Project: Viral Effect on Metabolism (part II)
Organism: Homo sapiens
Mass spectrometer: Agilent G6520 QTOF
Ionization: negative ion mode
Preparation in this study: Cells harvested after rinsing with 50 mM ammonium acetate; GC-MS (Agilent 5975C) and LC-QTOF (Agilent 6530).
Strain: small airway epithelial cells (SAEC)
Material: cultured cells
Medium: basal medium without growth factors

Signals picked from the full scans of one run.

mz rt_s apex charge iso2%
265.148 10 1.9e6 1 6
293.180 10 6.3e5 1 6
221.028 10 2.2e5 1 6
235.044 10 1.6e5 1 6
311.169 10 9.0e4 1 8
321.210 10 7.8e4 1 9
325.184 10 7.1e4 1 8
249.058 10 5.4e4 1 7
297.153 10 4.3e4 1 -
207.012 10 3.7e4 1 7
281.248 10 2.1e4 1 -
261.059 10 2.1e4 - -
227.202 10 2.0e4 1 -
339.200 10 1.7e4 1 -
253.217 10 1.6e4 1 -
241.217 10 1.5e4 - -
347.167 10 1.4e4 1 -
269.240 10 1.4e4 - -
239.076 10 9.1e3 - -
271.227 10 8.8e3 - -
297.239 10 7.6e3 - -
305.141 10 7.4e3 - -
553.284 10 7.2e3 1 -
227.075 10 7.1e3 - -
237.109 10 7.0e3 - -
279.232 10 6.3e3 1 -
361.187 10 6.1e3 - -
285.203 10 5.3e3 - -
225.078 38 8.9e3 - -
221.029 39 5.0e4 1 8
235.044 39 3.6e4 1 -
311.169 39 2.0e4 1 8
249.054 39 1.3e4 - -
297.153 39 9.7e3 1 -
325.185 40 1.6e4 1 -
207.013 40 1.0e4 - -
247.057 60 1.9e4 - -
253.075 92 1.1e4 - -
844.601 102 8.7e3 - -
846.591 102 7.2e3 - -
